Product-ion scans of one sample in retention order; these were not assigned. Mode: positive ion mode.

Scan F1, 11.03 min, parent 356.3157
81.0700:22 83.0856:26 85.0649:5 95.0854:43 97.0649:5 97.1014:28 100.0761:5 107.0855:4 109.1012:43 111.0805:10 111.1169:13 119.0855:9 121.1014:12 123.1170:9 127.1118:55 133.1013:9 135.1164:5 149.1324:6 151.1490:6 175.1483:50 177.1644:18 193.1587:31 195.1742:17 211.1693:13 212.2010:100 226.1810:5 228.1958:65 229.1795:4 230.2111:5 284.2583:5 321.2791:19 338.2848:5 339.2897:12

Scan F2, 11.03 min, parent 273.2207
161.0963:5 217.1589:100 273.2205:46

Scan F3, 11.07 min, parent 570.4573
85.1014:17 87.0442:8 89.0597:100 117.0911:4 133.0858:55 177.1121:19 215.1280:13 237.0792:7 371.2251:4 553.4326:11

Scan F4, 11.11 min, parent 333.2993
85.1013:16 89.0597:100 107.0702:5 133.0859:19 151.0966:32

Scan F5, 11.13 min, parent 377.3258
83.0857:8 85.1011:8 89.0597:100 95.0850:6 129.0181:5 133.0860:39 151.0966:9 156.1387:6 195.1233:15

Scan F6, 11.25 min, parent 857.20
91.0575:26 93.0542:5 167.0556:5 223.0649:10 285.0085:4 287.0090:6 288.0050:3 289.0051:4 299.0621:5 300.0609:6 301.0583:12 302.0587:5 303.0551:4 355.0713:4 356.0722:4 357.0685:21 358.0685:16 359.0683:6 360.0270:6 360.0667:4 361.0251:4 362.0268:6 363.0241:4 447.3464:4 797.0388:4 857.2073:100

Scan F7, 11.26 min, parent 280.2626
79.0543:11 81.0700:84 83.0856:46 86.0601:8 91.0542:13 93.0698:22 95.0855:100 97.0647:11 97.1011:37 100.0756:16 105.0699:19 107.0855:23 109.1012:65 111.0804:11 111.1168:9 114.0914:15 119.0856:24 121.1011:29 123.1167:33 128.1070:9 133.1012:37 135.1168:21 137.0961:8 137.1324:14 147.1167:27 149.1325:19 151.1480:11 161.1325:24 163.1480:17 165.1639:14 175.1481:16 179.1792:13 189.1637:9 245.2262:62 263.2365:60 280.2623:39

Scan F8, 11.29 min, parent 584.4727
85.1012:17 89.0597:100 133.0858:66 177.1122:25 285.2787:5 447.3462:11 567.4432:13

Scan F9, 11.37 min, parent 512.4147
85.1010:18 89.0597:100 133.0859:59 177.1126:19 495.3907:17

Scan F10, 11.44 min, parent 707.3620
84.0854:1 91.0573:5 91.9282:1 93.0540:1 146.1391:1 169.0537:1 188.7954:1 198.0016:1 223.0638:1 224.0635:1 225.0428:1 226.0436:1 285.0097:1 287.0074:1 299.0603:3 300.0626:2 301.0611:1 355.0695:3 356.0707:3 357.0673:1 358.0651:1 359.0278:1 361.0266:1 362.0280:1 371.0655:1 371.1641:1 372.0660:3 373.0640:4 374.0649:1 399.3617:1 432.0913:1 587.4123:12 707.3622:100

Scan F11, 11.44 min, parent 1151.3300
91.0574:100 92.0565:12 93.0541:15 167.0553:30 225.0431:17 226.0429:7 239.0952:6 241.0930:5 268.9781:5 285.0079:37 286.0096:19 287.0063:32 288.0064:7 299.0599:42 300.0615:30 301.0582:37 302.0583:7 355.0698:47 356.0714:48 357.0687:51 358.0676:20 359.0280:34 359.0675:12 360.0295:31 361.0257:35 362.0274:16 363.0268:5 371.1015:7 372.1023:8 373.0981:6 429.0875:8 430.0886:13 431.0898:8 432.0886:7 447.3469:6 847.4933:5

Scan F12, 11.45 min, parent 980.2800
91.0574:58 149.0451:16 167.0555:46 221.0851:14 225.0432:35 227.0203:5 239.0951:55 281.0505:12 283.0308:8 285.0092:23 299.0612:100 344.9760:17 355.0706:30 359.0290:58 415.0381:11 418.9944:7 429.0897:20 447.3457:6

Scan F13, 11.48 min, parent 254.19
87.0441:12 172.0968:19 208.1338:3 222.1129:2 254.1902:100

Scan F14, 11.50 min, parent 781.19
91.0573:26 92.0567:1 93.0543:4 149.0451:2 167.0559:9 169.0525:2 223.0636:12 224.0650:5 225.0427:7 225.0619:5 227.0405:5 285.0086:8 286.0097:5 287.0054:9 288.0080:2 299.0614:10 300.0616:9 301.0590:11 302.0602:5 355.0711:11 356.0698:12 357.0690:16 358.0680:15 359.0287:4 359.0675:4 360.0286:7 361.0262:8 362.0276:5 372.1052:2 373.0998:5 374.0977:1 431.0876:2 432.0897:6 433.0815:1 447.3484:2 781.1880:100

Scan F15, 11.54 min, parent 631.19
91.0574:100 92.0566:9 93.0542:20 149.0445:7 167.0552:22 223.0639:30 224.0644:37 225.0428:27 225.0624:9 226.0430:7 227.0420:11 228.0419:7 270.9755:7 285.0077:37 286.0105:36 287.0060:54 288.0062:26 299.0603:30 300.0588:33 301.0583:25 302.0588:24 355.0707:36 356.0707:63 357.0679:71 358.0689:74 360.0300:11 361.0258:19 362.0262:24 371.1070:8 372.1010:20 373.0984:21 374.0970:22 375.0795:6 431.0854:7 432.0895:8 447.3453:6

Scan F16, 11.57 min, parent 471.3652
86.9184:3 105.1048:3 166.1491:3 172.1156:15 303.7299:4 309.0937:3 390.9921:4 450.8730:3 471.3676:100

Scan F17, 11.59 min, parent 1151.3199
91.0573:100 92.0567:14 93.0543:19 149.0454:14 167.0560:32 168.0568:5 225.0433:17 226.0441:6 227.0418:6 239.0958:11 268.9778:7 269.9789:5 270.9763:6 285.0086:43 286.0091:23 287.0060:38 299.0615:39 300.0614:24 301.0599:32 302.0581:6 355.0696:47 356.0703:48 357.0690:56 358.0703:22 359.0293:33 359.0657:10 360.0280:29 361.0272:38 362.0267:14 372.1051:5 373.0950:6 429.0872:6 430.0897:8 431.0869:17 432.0884:7 447.3480:13

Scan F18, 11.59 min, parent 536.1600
91.0573:11 149.0448:12 167.0554:29 223.0637:4 239.0948:8 281.0502:10 283.0299:5 299.0611:100 344.9765:14 359.0286:9 415.0366:14

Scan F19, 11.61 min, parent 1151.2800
91.0574:100 92.0565:5 93.0541:7 149.0447:6 167.0553:35 168.0566:6 169.0526:6 223.0638:7 225.0430:25 227.0416:6 239.0956:6 268.9800:5 285.0088:37 286.0106:27 287.0065:29 299.0621:43 300.0621:29 301.0587:32 310.6830:5 355.0694:45 356.0724:43 356.1110:7 357.0672:49 358.0689:29 359.0279:28 359.0676:9 360.0282:29 361.0264:37 362.0281:7 429.0889:7 430.0887:9 431.0876:17 432.0885:9 447.3492:8 711.1362:5 1151.2799:37

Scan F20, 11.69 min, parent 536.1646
91.0575:13 149.0455:13 167.0556:30 239.0952:9 281.0514:11 283.0315:7 299.0609:100 344.9770:16 359.0282:7 400.1964:10 415.0366:13

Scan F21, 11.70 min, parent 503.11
91.0574:23 149.0449:17 167.0554:48 239.0956:13 281.0506:10 283.0298:13 299.0612:100 344.9774:23 359.0283:12 415.0382:11

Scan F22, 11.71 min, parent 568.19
91.0573:38 149.0448:9 167.0554:19 223.0637:28 225.0429:22 227.0222:4 237.0792:79 239.0946:5 268.9780:7 281.0503:10 283.0298:7 285.0091:38 297.0817:4 299.0610:100 344.9766:11 355.0699:59 359.0286:11 371.1013:18 373.0804:5 415.0367:9 447.3463:4

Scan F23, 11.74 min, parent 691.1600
91.0573:96 92.0566:14 92.0614:7 93.0541:15 149.0449:15 167.0551:23 168.0565:4 225.0421:4 239.0943:8 240.0955:8 241.0907:5 269.9767:4 270.9761:5 285.0092:40 286.0109:35 287.0063:36 288.0074:18 299.0606:32 300.0621:29 301.0578:26 302.0590:18 303.0208:4 355.0703:52 356.0705:92 357.0677:100 358.0684:82 361.0278:5 374.0807:15 375.0778:12 376.0777:6 394.7847:4 416.0383:13 417.0356:6 418.0340:6 691.1526:31

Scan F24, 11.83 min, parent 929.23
86.9494:3 91.0576:38 93.0541:4 122.1460:3 146.8535:3 167.0553:12 189.0907:3 193.7954:3 223.0624:4 225.0429:4 285.0082:4 286.0096:6 287.0064:7 288.0073:3 299.0606:14 300.0612:7 301.0583:12 302.0621:3 355.0691:12 356.0696:17 357.0691:16 358.0708:15 359.0274:5 359.0675:6 360.0284:13 361.0260:15 362.0255:6 373.1004:3 376.1412:3 402.4300:3 418.9918:6 524.4391:3 929.2269:100

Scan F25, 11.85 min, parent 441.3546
87.0440:7 148.8747:4 175.9605:4 178.8044:5 194.0836:4 202.1079:7 363.2848:5 400.1956:16 426.0293:5 441.3538:100

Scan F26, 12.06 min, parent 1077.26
86.8618:5 91.0574:100 92.0566:6 93.0543:11 133.9755:5 149.0454:5 167.0555:29 168.0560:7 169.0525:5 224.0644:5 225.0426:9 239.0947:6 263.8828:5 277.3394:5 285.0076:34 286.0099:26 287.0051:36 288.0070:6 299.0600:41 300.0614:30 301.0591:37 302.0596:8 355.0701:33 356.0696:32 357.0679:49 358.0689:28 359.0295:27 360.0295:23 361.0267:42 362.0268:10 372.1006:7 431.0872:9 652.5527:5 1077.2605:66

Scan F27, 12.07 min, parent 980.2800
91.0573:55 149.0447:16 167.0555:51 221.0841:17 225.0430:37 227.0216:6 239.0949:54 268.9777:4 281.0492:11 283.0299:5 285.0090:22 299.0610:100 342.9984:5 344.9768:15 355.0699:37 359.0285:56 415.0361:12 418.9960:5 429.0890:23 447.3478:7 503.1047:5

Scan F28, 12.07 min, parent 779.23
91.0574:100 92.0564:6 93.0543:4 149.0450:5 167.0551:29 168.0554:6 223.0643:19 224.0647:6 225.0424:14 225.0619:5 226.0430:12 227.0409:6 239.0969:7 285.0084:38 286.0089:28 287.0060:26 299.0605:54 300.0609:34 301.0585:40 302.0577:13 303.0224:5 355.0696:38 356.0717:36 357.0685:43 358.0696:26 359.0284:27 360.0302:27 361.0260:27 362.0271:20 371.1024:12 372.1023:13 374.1013:4 430.0907:4 431.0863:15 432.0863:7 447.3451:9

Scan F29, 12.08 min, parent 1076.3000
91.0574:100 92.0569:9 93.0543:8 149.0453:11 167.0555:28 169.0523:8 223.0633:8 225.0433:17 239.0953:9 241.0928:4 268.9783:9 285.0089:41 286.0098:26 287.0063:24 288.0062:4 299.0608:48 300.0620:23 301.0586:25 303.0198:5 355.0699:47 356.0713:38 357.0681:53 358.0689:14 359.0281:34 360.0296:30 361.0259:32 362.0276:13 363.0214:4 371.1004:12 372.1018:7 373.0967:10 429.0880:10 430.0884:9 431.0875:11 447.3478:9

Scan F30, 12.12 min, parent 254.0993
87.0441:58 172.0968:100 186.1126:4 194.0787:4 254.0994:14

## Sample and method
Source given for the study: environmental samples
Acquired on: Q Exactive
Preparation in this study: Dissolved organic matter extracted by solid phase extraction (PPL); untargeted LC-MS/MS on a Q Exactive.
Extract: solid phase extraction PPL
Setting: coral reef incubation experiment
Material: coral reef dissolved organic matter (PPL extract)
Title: Coral reef DOM - REACTOME Hawaii 2017
Keywords: Coral, Incubation, Marine DOM
